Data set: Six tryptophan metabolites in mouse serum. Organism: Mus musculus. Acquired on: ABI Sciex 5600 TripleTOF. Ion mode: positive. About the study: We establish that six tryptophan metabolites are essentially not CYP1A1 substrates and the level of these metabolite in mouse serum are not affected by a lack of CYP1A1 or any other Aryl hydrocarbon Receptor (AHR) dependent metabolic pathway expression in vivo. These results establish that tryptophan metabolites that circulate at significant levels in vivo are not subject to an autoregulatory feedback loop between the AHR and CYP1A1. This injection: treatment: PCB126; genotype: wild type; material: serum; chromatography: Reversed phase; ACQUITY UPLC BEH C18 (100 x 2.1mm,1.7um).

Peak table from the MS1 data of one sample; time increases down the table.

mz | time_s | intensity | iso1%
199.0951 | 247 | 1.1e3 | 11
346.2231 | 247 | 4.3e2 | -
299.1474 | 247 | 3.4e2 | -
211.0581 | 247 | 2.9e2 | -
181.0850 | 247 | 2.8e2 | -
255.1237 | 247 | 2.6e2 | -
275.8880 | 247 | 8.9e1 | -
294.8625 | 247 | 6.2e1 | -
293.8548 | 250 | 1.6e2 | -
244.1225 | 250 | 9.8e1 | -
161.0115 | 250 | 8.0e1 | -
144.9828 | 250 | 7.1e1 | -
148.9325 | 250 | 7.0e1 | -
336.1297 | 252 | 3.7e2 | -
505.3333 | 252 | 2.6e2 | -
163.0754 | 252 | 2.5e2 | -
345.1855 | 252 | 2.4e2 | -
456.2096 | 252 | 2.2e2 | -
371.3153 | 252 | 1.6e2 | -
454.3044 | 252 | 1.5e2 | -
216.1287 | 252 | 1.4e2 | -
272.1533 | 252 | 1.4e2 | -
56.9418 | 252 | 8.8e1 | -
77.9979 | 252 | 7.8e1 | -
414.2703 | 252 | 7.1e1 | -
108.9607 | 252 | 6.1e1 | -
183.1005 | 254 | 1.2e2 | -
210.9304 | 254 | 1.1e2 | -
158.1525 | 254 | 8.8e1 | -
249.1849 | 254 | 8.0e1 | -
190.0497 | 257 | 1.0e3 | -
177.9485 | 257 | 1.4e2 | -
374.2217 | 257 | 1.4e2 | -
165.9704 | 257 | 1.3e2 | -
69.0117 | 257 | 1.0e2 | -
231.1198 | 259 | 1.6e3 | -
218.9694 | 259 | 6.6e2 | -
279.0289 | 259 | 3.6e2 | -
373.0982 | 259 | 3.1e2 | -
144.0644 | 259 | 2.8e2 | -
269.9509 | 259 | 2.4e2 | -
459.2558 | 259 | 1.9e2 | -
151.0362 | 259 | 1.5e2 | -
185.9229 | 259 | 1.1e2 | -
151.0749 | 261 | 1.8e3 | -
359.1286 | 261 | 1.5e3 | -
123.0795 | 261 | 1.4e3 | -
258.0178 | 261 | 1.1e3 | -
145.9282 | 261 | 3.1e2 | -
295.0033 | 261 | 2.8e2 | -
124.0843 | 261 | 2.7e2 | -
245.0969 | 261 | 2.7e2 | -
105.0690 | 261 | 2.3e2 | -
257.0991 | 261 | 2.1e2 | -
332.2114 | 261 | 2.1e2 | -
285.2778 | 261 | 1.8e2 | -
171.9926 | 261 | 1.6e2 | -
131.9671 | 261 | 1.4e2 | -
269.0996 | 261 | 1.2e2 | -
73.9444 | 261 | 9.4e1 | -
335.1252 | 264 | 5.2e2 | -
184.9841 | 264 | 1.2e2 | -
123.9645 | 264 | 7.5e1 | -
137.0590 | 266 | 1.5e3 | -
155.0693 | 266 | 1.1e3 | -
141.0904 | 266 | 5.8e2 | -
114.0907 | 266 | 4.4e2 | -
249.0706 | 266 | 3.8e2 | -
95.0847 | 266 | 3.1e2 | -
81.0696 | 266 | 2.7e2 | -
173.0801 | 269 | 2.1e3 | -
140.0676 | 269 | 7.2e2 | -
285.0291 | 269 | 6.5e2 | -
201.1093 | 269 | 3.6e2 | -
235.1676 | 269 | 1.6e2 | -
171.0638 | 269 | 1.0e2 | -
223.0624 | 269 | 9.0e1 | -
182.0783 | 271 | 7.6e2 | -
387.1961 | 271 | 2.8e2 | -
155.1064 | 271 | 2.1e2 | -
525.3632 | 271 | 1.6e2 | -
369.1954 | 271 | 1.5e2 | -
439.1003 | 271 | 1.1e2 | -
172.9555 | 271 | 1.0e2 | -
82.0133 | 271 | 9.7e1 | -
447.2927 | 273 | 3.1e2 | -
547.3452 | 273 | 2.5e2 | -
316.1782 | 273 | 2.2e2 | -
126.9640 | 273 | 2.0e2 | -
313.9063 | 273 | 1.9e2 | -
138.9731 | 273 | 1.6e2 | -
503.3218 | 273 | 1.3e2 | -
241.0706 | 273 | 1.1e2 | -
605.3872 | 273 | 7.2e1 | -
134.0807 | 273 | 6.8e1 | -
365.0847 | 276 | 7.7e2 | -
211.0939 | 276 | 5.8e2 | -
153.0895 | 276 | 2.7e2 | -
475.2885 | 276 | 2.4e2 | -
341.0926 | 276 | 2.3e2 | -
177.9487 | 276 | 1.4e2 | -
358.2018 | 276 | 1.2e2 | -
193.9231 | 276 | 1.1e2 | -
330.1982 | 276 | 1.1e2 | -
195.0987 | 276 | 7.9e1 | -
305.1572 | 280 | 1.8e3 | 16
257.9804 | 280 | 1.0e3 | -
134.0594 | 280 | 8.8e2 | -
292.9908 | 280 | 8.2e2 | -
232.9771 | 280 | 8.0e2 | -
308.9624 | 280 | 7.3e2 | 24
231.1201 | 280 | 7.0e2 | -
132.0439 | 280 | 6.3e2 | -
277.0129 | 280 | 4.7e2 | -
251.9634 | 280 | 2.1e2 | -
390.1874 | 283 | 9.3e2 | -
325.0915 | 283 | 3.0e2 | -
133.0510 | 283 | 2.4e2 | -
315.1425 | 283 | 1.7e2 | -
371.2046 | 283 | 1.6e2 | -
432.2664 | 283 | 1.5e2 | -
69.0117 | 283 | 1.4e2 | -
390.2547 | 283 | 1.3e2 | -
533.3301 | 283 | 1.1e2 | -
318.0405 | 285 | 3.5e2 | -
182.9844 | 285 | 3.4e2 | -
317.1214 | 285 | 3.2e2 | -
329.1577 | 285 | 3.1e2 | -
337.2205 | 285 | 2.9e2 | -
201.0722 | 285 | 2.2e2 | -
112.0067 | 285 | 1.5e2 | -
541.3935 | 285 | 1.5e2 | -
215.0165 | 285 | 1.4e2 | -
278.0729 | 285 | 1.4e2 | -
348.0706 | 285 | 1.3e2 | -
184.0590 | 285 | 1.3e2 | -
275.8886 | 285 | 1.3e2 | -
328.0174 | 285 | 9.6e1 | -
90.5063 | 285 | 6.6e1 | -
308.0885 | 288 | 1.4e2 | -
184.9842 | 288 | 7.7e1 | -
111.0091 | 288 | 5.5e1 | -
182.0787 | 290 | 7.8e2 | -
130.1585 | 290 | 5.3e2 | -
274.1093 | 290 | 2.6e2 | -
484.3505 | 290 | 1.3e2 | -
210.9312 | 290 | 1.3e2 | -
276.1170 | 290 | 7.9e1 | -
91.0135 | 290 | 6.3e1 | -
183.0627 | 292 | 2.1e3 | -
377.1465 | 292 | 1.1e3 | -
125.0595 | 292 | 8.0e2 | -
268.1521 | 292 | 2.6e2 | -
115.0750 | 292 | 2.4e2 | -
254.1037 | 292 | 1.9e2 | -
511.0531 | 292 | 9.9e1 | -
119.0862 | 292 | 8.8e1 | -
208.1331 | 292 | 8.8e1 | -
148.9325 | 292 | 8.5e1 | -
105.0335 | 295 | 1.2e3 | -
453.3048 | 295 | 2.6e2 | -
360.2062 | 295 | 2.5e2 | -
274.1693 | 295 | 2.1e2 | -
301.1410 | 295 | 1.6e2 | -
263.1402 | 295 | 1.5e2 | -
371.3161 | 295 | 1.3e2 | -
591.3719 | 295 | 1.0e2 | -
385.2222 | 295 | 9.7e1 | -
301.0770 | 295 | 9.3e1 | -
225.1107 | 295 | 8.9e1 | -
155.0029 | 295 | 8.1e1 | -
191.1053 | 295 | 7.9e1 | -
95.0849 | 295 | 7.1e1 | -
221.1535 | 295 | 6.8e1 | -
213.1106 | 297 | 1.6e3 | 10
271.1166 | 297 | 9.5e2 | -
253.1041 | 297 | 8.8e2 | -
489.3064 | 297 | 4.1e2 | -
279.0936 | 297 | 3.8e2 | -
177.0903 | 297 | 3.5e2 | -
327.1412 | 297 | 2.6e2 | -
195.1004 | 297 | 2.6e2 | -
289.1261 | 297 | 2.6e2 | -
187.9243 | 297 | 2.1e2 | -
84.9947 | 297 | 1.6e2 | -
116.0705 | 297 | 1.6e2 | -
426.3116 | 297 | 1.4e2 | -
445.2448 | 297 | 1.2e2 | -
241.8843 | 297 | 1.1e2 | -
99.9683 | 297 | 1.1e2 | -
347.2451 | 297 | 8.6e1 | -
261.1292 | 297 | 7.5e1 | -
333.1558 | 297 | 6.3e1 | -
335.1276 | 302 | 1.1e3 | 21
211.0942 | 302 | 1.0e3 | -
153.0908 | 302 | 2.8e2 | -
193.0836 | 302 | 1.4e2 | -
145.9543 | 302 | 1.1e2 | -
257.1000 | 304 | 1.6e3 | -
217.1065 | 304 | 1.6e3 | -
125.1067 | 304 | 3.6e2 | -
110.9597 | 304 | 8.5e1 | -
215.0877 | 307 | 1.6e2 | -
613.1665 | 307 | 1.2e2 | -
221.0780 | 307 | 1.2e2 | -
207.1009 | 307 | 1.2e2 | -
445.1206 | 307 | 1.1e2 | -
355.0717 | 307 | 1.1e2 | -
348.0700 | 307 | 1.0e2 | -
349.1845 | 309 | 1.2e3 | -
459.2554 | 309 | 7.0e2 | -
327.1415 | 309 | 2.9e2 | -
393.2950 | 309 | 2.7e2 | -
253.1059 | 309 | 2.5e2 | -
272.1541 | 309 | 2.3e2 | -
341.0919 | 309 | 2.2e2 | -
525.3631 | 309 | 2.2e2 | -
149.0238 | 309 | 1.9e2 | -
195.9116 | 309 | 1.8e2 | -
81.9370 | 309 | 1.7e2 | -
129.0516 | 309 | 1.4e2 | -
235.0949 | 309 | 1.3e2 | -
279.1797 | 309 | 1.2e2 | -
437.2726 | 309 | 1.0e2 | -
56.0493 | 309 | 8.1e1 | -
77.9983 | 309 | 7.4e1 | -
144.1017 | 311 | 5.6e2 | -
171.1122 | 311 | 4.2e2 | -
186.9561 | 311 | 3.7e2 | -
255.0877 | 311 | 3.3e2 | -
316.1773 | 311 | 3.0e2 | -
275.8891 | 311 | 1.9e2 | -
256.0857 | 311 | 1.7e2 | -
533.3328 | 311 | 1.7e2 | -
172.9765 | 311 | 1.3e2 | -
269.1021 | 311 | 1.1e2 | -
310.2276 | 311 | 1.0e2 | -
184.9236 | 311 | 9.2e1 | -
108.9604 | 311 | 8.8e1 | -
303.8828 | 311 | 8.4e1 | -
253.1798 | 311 | 7.7e1 | -
245.1358 | 314 | 1.1e3 | -
207.0624 | 314 | 4.3e2 | -
55.0080 | 314 | 3.0e2 | -
245.0977 | 314 | 1.6e2 | -
167.0686 | 314 | 1.1e2 | -
151.0359 | 314 | 8.5e1 | -
121.0643 | 314 | 8.3e1 | -
258.0177 | 316 | 1.8e3 | -
232.1542 | 316 | 1.2e3 | -
225.0731 | 316 | 8.9e1 | -
113.0599 | 316 | 7.9e1 | -
142.9632 | 318 | 2.1e2 | -
171.0991 | 318 | 1.4e2 | -
299.1097 | 318 | 1.3e2 | -
357.1516 | 318 | 1.0e2 | -
318.1693 | 321 | 1.9e3 | 30
128.9506 | 321 | 4.6e2 | -
313.1418 | 321 | 3.1e2 | -
209.1176 | 321 | 2.7e2 | -
239.0898 | 321 | 2.7e2 | -
109.9429 | 321 | 1.4e2 | -
439.1076 | 321 | 1.3e2 | -
216.1278 | 321 | 1.3e2 | -
69.0453 | 321 | 1.3e2 | -
56.9419 | 321 | 1.2e2 | -
210.9331 | 321 | 1.1e2 | -
352.2380 | 321 | 9.6e1 | -
188.0736 | 323 | 1.1e3 | -
114.0909 | 323 | 8.2e2 | -
299.0448 | 323 | 7.4e2 | -
139.0755 | 323 | 1.9e2 | -
358.1993 | 326 | 1.5e2 | -
275.1592 | 326 | 1.2e2 | -
161.0958 | 326 | 8.5e1 | -
244.1214 | 326 | 8.4e1 | -
241.1046 | 328 | 1.7e3 | -
183.1015 | 328 | 8.1e2 | -
137.0959 | 328 | 3.6e2 | -
257.0995 | 328 | 2.4e2 | -
119.0853 | 328 | 2.3e2 | -
165.0902 | 328 | 1.7e2 | -
418.2502 | 328 | 7.9e1 | -
126.9643 | 330 | 1.8e2 | -
190.9328 | 330 | 1.8e2 | -
308.0836 | 330 | 1.7e2 | -
445.2782 | 330 | 1.5e2 | -
613.1550 | 330 | 1.4e2 | -
193.9275 | 330 | 1.4e2 | -
100.9564 | 330 | 1.2e2 | -
215.0176 | 330 | 1.0e2 | -
167.1056 | 330 | 8.1e1 | -
171.0628 | 330 | 5.5e1 | -
299.1462 | 333 | 6.6e2 | -
431.2603 | 333 | 4.7e2 | -
259.1154 | 333 | 3.2e2 | -
156.9658 | 333 | 2.7e2 | -
258.1382 | 333 | 2.4e2 | -
265.1051 | 333 | 2.3e2 | -
129.0525 | 333 | 1.9e2 | -
184.9867 | 333 | 1.9e2 | -
258.8857 | 333 | 1.6e2 | -
223.9877 | 333 | 1.1e2 | -
91.0538 | 335 | 3.7e2 | -
346.1939 | 335 | 1.6e2 | -
99.9687 | 335 | 6.9e1 | -
243.1202 | 337 | 5.7e2 | -
283.1158 | 337 | 5.6e2 | -
256.0836 | 337 | 9.1e1 | -
371.3151 | 337 | 7.5e1 | -
484.3533 | 337 | 5.7e1 | -
258.0185 | 340 | 2.0e3 | -
151.0753 | 340 | 2.0e3 | -
231.0604 | 340 | 1.2e3 | -
225.0440 | 340 | 1.0e3 | -
81.0692 | 340 | 5.5e2 | -
124.0843 | 340 | 4.2e2 | -
378.1686 | 340 | 2.1e2 | -
223.0930 | 340 | 2.0e2 | -
271.1155 | 342 | 1.8e3 | -
231.1228 | 342 | 1.4e3 | -
281.1030 | 342 | 7.7e2 | -
132.1015 | 342 | 3.9e2 | -
374.2197 | 342 | 1.5e2 | -
249.1832 | 342 | 1.1e2 | -
185.1163 | 342 | 1.0e2 | -
261.1326 | 342 | 9.9e1 | -
445.1197 | 342 | 9.2e1 | -
723.4060 | 342 | 8.7e1 | -
91.0135 | 342 | 6.7e1 | -
293.8542 | 342 | 6.4e1 | -
289.1615 | 345 | 9.5e2 | -
392.2879 | 345 | 3.7e2 | -
368.2684 | 345 | 2.6e2 | -
371.2053 | 345 | 2.5e2 | -
125.9861 | 345 | 2.3e2 | -
771.7980 | 345 | 2.1e2 | -
459.2589 | 345 | 2.0e2 | -
163.0755 | 345 | 2.0e2 | -
337.2208 | 345 | 1.8e2 | -
184.0582 | 345 | 1.6e2 | -
187.9237 | 345 | 1.3e2 | -
84.9938 | 345 | 1.2e2 | -
179.1064 | 345 | 1.2e2 | -
172.9561 | 345 | 1.2e2 | -
569.3845 | 345 | 1.1e2 | -
155.0023 | 345 | 1.0e2 | -
89.5067 | 345 | 9.9e1 | -
139.1115 | 345 | 9.7e1 | -
214.1122 | 345 | 9.7e1 | -
83.9401 | 345 | 6.5e1 | -
90.5064 | 347 | 5.8e1 | -
316.0605 | 349 | 7.8e2 | 29
307.1123 | 349 | 2.3e2 | -
175.0728 | 352 | 1.2e3 | -
153.0908 | 352 | 9.6e2 | -
249.1104 | 352 | 1.1e2 | -
858.3131 | 354 | 1.8e3 | -
596.3430 | 354 | 2.0e2 | -
505.3346 | 354 | 1.7e2 | -
227.0886 | 356 | 1.6e3 | -
437.2358 | 356 | 1.1e3 | -
387.2001 | 356 | 3.2e2 | -
357.1526 | 356 | 1.6e2 | -
613.1616 | 356 | 1.5e2 | -
130.1586 | 356 | 1.3e2 | -
533.3276 | 356 | 1.3e2 | -
225.1102 | 359 | 1.0e3 | -
467.3220 | 359 | 3.5e2 | -
499.2874 | 359 | 2.5e2 | -
132.1013 | 364 | 5.7e2 | -
253.1049 | 364 | 1.7e2 | -
258.1385 | 364 | 9.9e1 | -
121.0641 | 366 | 9.2e2 | -
375.1920 | 366 | 3.3e2 | -
185.0784 | 366 | 2.5e2 | -
319.1381 | 366 | 2.2e2 | -
191.0671 | 366 | 1.6e2 | -
337.2249 | 366 | 1.6e2 | -
56.9644 | 366 | 1.4e2 | -
59.0489 | 366 | 1.4e2 | -
237.1092 | 366 | 1.0e2 | -
258.8849 | 366 | 8.4e1 | -
151.0752 | 368 | 1.9e3 | -
183.1015 | 368 | 1.6e3 | -
201.1122 | 368 | 1.4e3 | -
123.0801 | 368 | 8.0e2 | -
181.0836 | 368 | 3.1e2 | -
169.0853 | 368 | 2.6e2 | -
257.0748 | 368 | 2.4e2 | -
329.1564 | 368 | 2.0e2 | -
295.0781 | 368 | 1.4e2 | -
371.3169 | 368 | 1.1e2 | -
145.9550 | 368 | 8.9e1 | -
112.0065 | 368 | 7.9e1 | -
139.0745 | 371 | 7.3e2 | -
239.0899 | 371 | 4.4e2 | -
259.1518 | 371 | 4.0e2 | -
707.4093 | 371 | 3.6e2 | -
341.1206 | 371 | 3.2e2 | -
